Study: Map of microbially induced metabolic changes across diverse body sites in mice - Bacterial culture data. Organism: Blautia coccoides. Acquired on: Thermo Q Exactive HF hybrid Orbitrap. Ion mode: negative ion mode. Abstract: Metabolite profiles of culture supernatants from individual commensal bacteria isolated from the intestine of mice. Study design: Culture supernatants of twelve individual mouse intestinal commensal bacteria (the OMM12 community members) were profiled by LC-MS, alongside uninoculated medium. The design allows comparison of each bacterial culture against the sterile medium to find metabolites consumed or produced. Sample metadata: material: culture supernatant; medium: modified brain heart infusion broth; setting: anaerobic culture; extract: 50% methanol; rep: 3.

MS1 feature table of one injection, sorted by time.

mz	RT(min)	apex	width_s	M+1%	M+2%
498.636	6.69	2.0e4	8	-	-
478.147	6.69	1.9e4	2	-	-
199.752	6.69	1.6e4	5	-	-
120.928	6.69	1.6e4	6	-	-
524.595	6.69	1.5e4	7	-	-
451.965	6.69	1.5e4	9	-	-
432.638	6.69	1.3e4	7	-	-
177.912	6.69	1.2e4	10	-	-
96.904	6.69	1.2e4	9	-	-
434.635	6.69	1.1e4	5	-	-
314.724	6.69	1.1e4	5	-	-
455.690	6.69	1.1e4	3	-	-
263.844	6.69	1.1e4	2	-	-
112.896	6.70	9.7e4	10	-	-
346.726	6.70	8.3e4	8	-	-
388.710	6.70	7.9e4	8	-	-
170.854	6.70	6.9e4	7	-	-
382.719	6.70	6.3e4	8	-	-
476.619	6.70	5.2e4	7	-	-
112.897	6.70	5.1e4	8	-	-
221.902	6.70	4.4e4	9	-	-
274.791	6.70	4.4e4	8	-	-
478.617	6.70	4.2e4	8	-	-
534.578	6.70	4.2e4	8	-	-
574.565	6.70	4.0e4	8	-	-
136.861	6.70	3.8e4	9	-	-
592.536	6.70	3.8e4	7	-	-
464.640	6.70	3.0e4	8	-	-
580.557	6.70	2.9e4	9	-	-
558.591	6.70	2.8e4	9	-	-
596.531	6.70	2.8e4	7	-	-
414.667	6.70	2.6e4	8	-	-
362.700	6.70	2.5e4	8	-	-
493.950	6.70	2.5e4	8	-	-
448.666	6.70	2.4e4	9	-	-
406.681	6.70	2.1e4	8	-	-
550.552	6.70	1.9e4	5	-	-
652.492	6.70	1.9e4	8	-	-
244.786	6.70	1.6e4	8	-	-
199.857	6.70	1.5e4	5	-	-
178.858	6.70	1.4e4	8	-	-
174.860	6.70	1.4e4	6	-	-
374.679	6.70	1.3e4	3	-	-
513.648	6.70	1.3e4	4	-	-
182.861	6.70	1.3e4	4	-	-
439.716	6.70	1.2e4	4	-	-
223.899	6.70	1.2e4	6	-	-
638.515	6.70	1.2e4	4	-	-
694.476	6.70	1.1e4	7	-	-
588.542	6.70	1.1e4	5	-	-
222.794	6.70	1.1e4	8	-	-
203.889	6.70	1.1e4	2	-	-
654.489	6.70	1.1e4	5	-	-
213.870	6.70	1.1e4	6	-	-
228.812	6.71	9.6e4	8	-	-
378.033	6.71	9.1e4	12	-	-
458.649	6.71	7.8e4	9	-	-
302.744	6.71	7.6e4	8	-	-
462.643	6.71	7.5e4	8	-	-
214.835	6.71	6.9e4	8	-	-
446.669	6.71	6.4e4	9	-	-
120.927	6.71	6.1e4	15	-	-
380.030	6.71	6.0e4	12	-	-
360.703	6.71	5.3e4	8	-	-
500.633	6.71	5.3e4	8	-	-
474.622	6.71	4.2e4	7	-	-
230.809	6.71	3.1e4	5	-	-
332.749	6.71	3.1e4	8	-	-
522.598	6.71	3.0e4	8	-	-
184.831	6.71	2.7e4	5	-	-
102.937	6.71	2.6e4	6	-	-
180.859	6.71	2.4e4	5	-	-
182.834	6.71	2.4e4	7	-	-
472.625	6.71	2.1e4	5	-	-
394.006	6.71	1.9e4	4	-	-
636.518	6.71	1.8e4	6	-	-
348.723	6.71	1.7e4	8	-	-
608.510	6.71	1.7e4	7	-	-
480.614	6.71	1.6e4	8	-	-
632.524	6.71	1.6e4	5	-	-
376.677	6.71	1.3e4	5	-	-
610.507	6.71	1.3e4	7	-	-
518.604	6.72	8.7e4	8	-	-
80.974	6.72	8.5e4	10	-	-
358.706	6.72	7.2e4	8	-	-
298.750	6.72	7.1e4	8	-	-
209.833	6.72	7.0e4	8	-	-
404.684	6.72	6.9e4	8	-	-
516.607	6.72	6.7e4	9	-	-
576.562	6.72	6.6e4	8	-	-
520.601	6.72	6.5e4	8	-	-
398.693	6.72	6.4e4	8	-	-
418.661	6.72	5.3e4	8	-	-
578.560	6.72	5.3e4	8	-	-
504.627	6.72	4.9e4	9	-	-
437.988	6.72	4.6e4	11	-	-
560.588	6.72	4.3e4	8	-	-
352.761	6.72	4.1e4	12	-	-
594.534	6.72	3.7e4	8	-	-
456.652	6.72	3.4e4	8	-	-
350.764	6.72	3.4e4	12	-	-
215.867	6.72	3.0e4	8	-	-
506.624	6.72	2.6e4	8	-	-
290.764	6.72	2.3e4	8	-	-
164.796	6.72	2.2e4	5	-	-
590.539	6.72	2.2e4	8	-	-
439.985	6.72	2.1e4	8	-	-
634.521	6.72	2.1e4	8	-	-
211.873	6.72	2.0e4	7	-	-
213.888	6.72	1.9e4	5	-	-
618.547	6.72	1.7e4	8	-	-
453.962	6.72	1.5e4	5	-	-
177.859	6.72	1.5e4	8	-	-
382.027	6.72	1.4e4	7	-	-
426.693	6.72	1.4e4	4	-	-
552.549	6.72	1.3e4	5	-	-
606.513	6.72	1.1e4	5	-	-
710.450	6.72	1.1e4	5	-	-
499.202	6.73	9.0e4	4	32	-
222.029	6.73	8.9e4	5	-	-
156.877	6.73	4.6e4	10	-	-
236.844	6.73	4.3e4	14	-	-
300.045	6.73	4.1e4	5	-	-
536.575	6.73	3.5e4	7	-	-
412.716	6.73	3.3e4	6	-	-
562.586	6.73	3.1e4	10	-	-
304.741	6.73	2.9e4	7	-	-
514.610	6.73	2.6e4	7	-	-
392.748	6.73	2.2e4	9	-	-
164.875	6.73	2.0e4	8	-	-
117.019	6.73	1.9e4	18	-	-
572.568	6.73	1.7e4	5	-	-
650.495	6.73	1.6e4	7	-	-
582.554	6.73	1.4e4	8	-	-
497.944	6.73	1.4e4	11	-	-
456.698	6.73	1.3e4	9	-	-
316.721	6.73	1.3e4	6	-	-
555.902	6.73	1.2e4	7	-	-
455.860	6.73	1.2e4	4	-	-
136.909	6.74	8.4e4	19	-	-
82.972	6.74	4.0e4	8	-	-
429.197	6.74	3.0e4	4	-	-
200.047	6.74	3.0e4	4	-	-
299.972	6.74	2.7e4	5	-	-
454.701	6.74	2.6e4	10	-	-
217.864	6.74	2.2e4	6	-	-
324.911	6.74	2.2e4	4	-	-
147.044	6.74	2.2e4	4	-	-
290.016	6.74	2.1e4	6	-	-
521.184	6.74	2.0e4	3	-	-
218.799	6.74	1.7e4	8	-	-
310.000	6.74	1.6e4	5	-	-
308.779	6.74	1.5e4	7	-	-
358.003	6.74	1.3e4	8	-	-
551.908	6.74	1.3e4	4	-	-
509.923	6.74	1.3e4	8	-	-
279.987	6.74	1.2e4	4	-	-
465.173	6.74	1.1e4	2	-	-
466.680	6.74	1.1e4	10	-	-
291.940	6.75	4.6e4	5	-	-
390.707	6.75	2.6e4	10	-	-
224.026	6.75	2.5e4	5	-	-
326.909	6.75	2.3e4	4	-	-
340.781	6.75	1.9e4	9	-	-
190.887	6.75	1.3e4	4	-	-
368.032	6.75	1.2e4	6	-	-
336.787	6.76	7.9e4	11	-	-
92.911	6.76	7.5e4	7	-	-
289.943	6.76	5.5e4	5	-	-
204.042	6.76	3.1e4	6	-	-
410.719	6.76	3.1e4	9	-	-
321.078	6.76	2.9e4	8	-	-
248.032	6.76	2.4e4	4	-	-
633.323	6.76	2.2e4	12	-	-
321.074	6.76	1.9e4	11	-	-
92.935	6.76	1.6e4	12	-	-
450.706	6.76	1.4e4	9	-	-
197.755	6.76	1.3e4	7	-	-
100.933	6.76	1.1e4	20	-	-
150.055	6.76	1.1e4	4	-	-
287.076	6.76	1.1e4	4	-	-
279.108	6.77	9.0e4	5	-	-
502.630	6.77	6.7e4	9	-	-
338.784	6.77	5.2e4	13	-	-
137.035	6.77	5.0e4	5	-	-
183.847	6.77	4.2e4	5	-	-
354.758	6.77	3.1e4	10	-	-
396.742	6.77	3.0e4	12	-	-
185.844	6.77	2.7e4	5	-	-
489.270	6.77	2.4e4	7	-	-
92.922	6.77	2.0e4	2	-	-
336.168	6.77	1.9e4	11	-	-
525.246	6.77	1.4e4	5	-	-
94.919	6.77	1.3e4	4	-	-
148.952	6.77	1.2e4	31	-	-
160.828	6.77	1.1e4	8	-	-
620.544	6.77	1.1e4	8	-	-
83.025	6.77	1.1e4	3	-	-
300.119	6.78	5.7e4	5	-	-
394.745	6.78	3.6e4	9	-	-
336.095	6.78	3.1e4	4	-	-
452.703	6.78	2.8e4	11	-	-
468.677	6.78	2.2e4	9	-	-
341.145	6.78	1.9e4	4	-	-
526.636	6.78	1.3e4	6	-	-
206.039	6.78	1.0e4	4	-	-
84.009	6.79	3.0e4	11	-	-
74.962	6.80	1.1e4	10	-	-
320.805	6.80	1.0e4	9	-	-
315.035	6.81	8.9e4	4	-	-
366.178	6.81	4.5e4	5	-	-
470.674	6.81	2.0e4	12	-	-
292.924	6.81	2.0e4	3	-	-
394.975	6.81	1.8e4	5	-	-
357.213	6.81	1.7e4	4	-	-
398.739	6.81	1.5e4	12	-	-
478.706	6.81	1.1e4	6	-	-
495.203	6.81	1.1e4	6	-	-
104.973	6.81	1.1e4	14	-	-
388.160	6.81	1.0e4	6	-	-
330.202	6.82	8.0e4	6	17	-
222.867	6.82	6.8e4	15	-	-
244.876	6.82	6.6e4	17	-	-
453.192	6.82	5.5e4	4	25	34
334.790	6.82	5.1e4	12	-	-
388.062	6.82	4.7e4	19	-	-
103.960	6.82	4.7e4	18	-	-
296.799	6.82	4.3e4	14	-	-
337.017	6.82	4.0e4	5	-	-
246.873	6.82	3.1e4	10	-	-
412.806	6.82	2.8e4	7	-	-
232.896	6.82	2.6e4	9	-	-
282.822	6.82	2.6e4	11	-	-
348.812	6.82	2.5e4	9	-	-
397.244	6.82	2.1e4	21	-	-
290.927	6.82	2.0e4	3	-	-
420.748	6.82	1.9e4	11	-	-
368.175	6.82	1.6e4	4	-	-
164.909	6.82	1.6e4	15	-	-
464.729	6.82	1.6e4	6	-	-
214.048	6.82	1.4e4	13	-	-
339.014	6.82	1.4e4	4	-	-
324.019	6.82	1.3e4	10	-	-
176.888	6.82	1.3e4	15	-	-
472.671	6.82	1.2e4	7	-	-
418.751	6.82	1.1e4	6	-	-
512.659	6.82	1.1e4	4	-	-
333.975	6.82	1.1e4	6	-	-
396.972	6.82	1.1e4	4	-	-
374.990	6.82	1.1e4	3	-	-
393.189	6.82	1.1e4	3	-	-
475.174	6.82	1.0e4	3	-	-
417.216	6.83	9.3e4	5	21	-
128.877	6.83	9.0e4	10	-	-
419.205	6.83	6.1e4	4	20	32
112.963	6.83	5.3e4	7	-	-
113.007	6.83	4.7e4	9	-	-
344.818	6.83	4.6e4	9	-	-
370.821	6.83	3.0e4	7	-	-
404.774	6.83	2.8e4	8	-	-
325.064	6.83	2.4e4	8	-	-
499.145	6.83	2.4e4	4	-	-
279.058	6.83	2.4e4	7	-	-
556.311	6.83	2.3e4	12	-	-
317.032	6.83	2.2e4	5	-	-
406.771	6.83	2.1e4	6	-	-
501.142	6.83	1.7e4	4	-	-
402.777	6.83	1.6e4	9	-	-
416.800	6.83	1.5e4	8	-	-
364.786	6.83	1.4e4	11	-	-
130.874	6.83	1.3e4	7	-	-
517.184	6.83	1.1e4	11	-	-
168.875	6.83	1.1e4	8	-	-
480.703	6.83	1.0e4	6	-	-
441.187	6.84	9.6e4	5	20	25
257.956	6.84	8.2e4	3	-	-
304.831	6.84	6.9e4	10	-	-
302.834	6.84	6.5e4	10	-	-
414.803	6.84	3.0e4	8	-	-
306.828	6.84	2.4e4	10	-	-
174.864	6.84	2.3e4	12	-	-
430.776	6.84	2.1e4	6	-	-
428.779	6.84	1.4e4	6	-	-
208.934	6.84	1.3e4	6	-	-
318.808	6.84	1.1e4	9	-	-
316.857	6.84	1.1e4	8	-	-
112.975	6.84	1.1e4	11	-	-
188.045	6.85	9.6e4	4	-	-
529.283	6.85	7.9e4	3	-	-
372.818	6.85	2.8e4	8	-	-
351.076	6.85	2.7e4	3	-	-
190.042	6.85	2.6e4	5	-	-
509.174	6.85	1.8e4	6	-	-
462.732	6.85	1.4e4	6	-	-
384.225	6.85	1.2e4	4	-	-
480.793	6.85	1.1e4	6	-	-
148.979	6.85	1.1e4	9	-	-
141.967	6.85	1.0e4	8	-	-
451.215	6.87	8.4e4	5	17	-
356.844	6.87	6.4e4	6	-	-
364.197	6.87	6.2e4	3	-	-
290.854	6.87	6.0e4	9	-	-
296.064	6.87	3.3e4	6	-	-
146.982	6.87	3.2e4	11	-	-
358.841	6.87	2.1e4	7	-	-
318.119	6.87	2.0e4	3	-	-
415.200	6.87	1.9e4	11	-	-
440.805	6.87	1.9e4	9	-	-
519.202	6.87	1.5e4	6	-	-
242.100	6.87	1.4e4	6	-	-
374.815	6.87	1.1e4	6	-	-
488.735	6.87	1.1e4	8	-	-
312.863	6.88	7.6e4	8	-	-
354.847	6.88	6.1e4	8	-	-
586.239	6.88	3.8e4	8	30	40
422.834	6.88	3.2e4	7	-	-
424.831	6.88	3.0e4	8	-	-
300.883	6.88	2.8e4	8	-	-
438.808	6.88	2.0e4	7	-	-
498.764	6.88	1.4e4	6	-	-
482.790	6.88	1.3e4	8	-	-
426.828	6.88	1.3e4	6	-	-
270.878	6.88	1.2e4	8	-	-
472.761	6.88	1.2e4	7	-	-
644.197	6.88	1.2e4	6	-	-
322.152	6.88	1.2e4	5	-	-
206.039	6.88	1.1e4	4	-	-
113.007	6.89	8.0e4	5	-	-
314.860	6.89	5.8e4	8	-	-
286.176	6.89	4.9e4	8	15	-
227.139	6.89	4.7e4	21	16	-
380.850	6.89	4.4e4	8	-	-
157.870	6.89	3.9e4	3	-	-
155.009	6.89	3.8e4	4	-	-
382.847	6.89	3.3e4	8	-	-
111.020	6.89	3.1e4	5	-	-
229.155	6.89	2.0e4	9	-	-
390.059	6.89	2.0e4	17	-	-
490.822	6.89	1.9e4	6	-	-
456.049	6.89	1.8e4	12	-	-
347.046	6.89	1.5e4	10	-	-
506.795	6.89	1.3e4	6	-	-
328.837	6.89	1.1e4	10	-	-
302.161	6.89	1.0e4	3	-	-
298.061	6.89	1.0e4	6	-	-
366.873	6.90	7.5e4	8	-	-
432.863	6.90	5.3e4	6	-	-
434.860	6.90	4.0e4	6	-	-
256.901	6.90	3.6e4	10	-	-
448.837	6.90	3.5e4	6	-	-
316.873	6.90	3.4e4	9	-	-
500.850	6.90	2.9e4	5	-	-
450.834	6.90	2.3e4	6	-	-
492.819	6.90	2.0e4	6	-	-
654.226	6.90	1.9e4	5	-	-
514.268	6.90	1.4e4	5	-	-
508.792	6.90	1.4e4	6	-	-
318.870	6.90	1.3e4	7	-	-
558.809	6.90	1.1e4	4	-	-
574.783	6.90	1.1e4	3	-	-
576.780	6.90	1.1e4	4	-	-
390.879	6.91	9.1e4	7	-	-
324.888	6.91	4.8e4	7	-	-
516.824	6.91	2.3e4	6	-	-
406.852	6.91	2.2e4	5	-	-
502.847	6.91	1.9e4	6	-	-
112.977	6.91	1.6e4	3	-	-
112.976	6.91	1.4e4	10	-	-
518.821	6.91	1.3e4	7	-	-
586.808	6.91	1.1e4	4	-	-
458.866	6.92	6.5e4	8	-	-
180.066	6.92	3.4e4	5	-	-
338.865	6.92	2.0e4	9	-	-
332.163	6.92	1.8e4	6	-	-
459.994	6.92	1.6e4	9	-	-
568.837	6.92	1.5e4	5	-	-
92.920	6.92	1.5e4	19	-	-
474.840	6.92	1.5e4	7	-	-
584.811	6.92	1.4e4	5	-	-
392.006	6.92	1.3e4	9	-	-
178.903	6.92	1.1e4	8	-	-
510.879	6.93	5.2e4	7	-	-
392.876	6.93	3.0e4	8	-	-
384.860	6.93	2.9e4	9	-	-
460.863	6.93	2.7e4	7	-	-
159.869	6.93	2.5e4	5	-	-
594.840	6.93	2.4e4	7	-	-
328.113	6.93	2.3e4	7	-	-
528.850	6.93	1.8e4	7	-	-
350.022	6.93	1.4e4	6	-	-
542.827	6.93	1.3e4	7	-	-
295.126	6.93	1.2e4	11	-	-
145.061	6.93	1.1e4	5	-	-
452.847	6.93	1.1e4	5	-	-
580.863	6.93	1.0e4	4	-	-
267.064	6.93	1.0e4	5	-	-
578.866	6.94	2.7e4	7	-	-
479.978	6.94	2.3e4	6	-	-
512.876	6.94	1.7e4	8	-	-
216.134	6.94	1.7e4	7	-	-
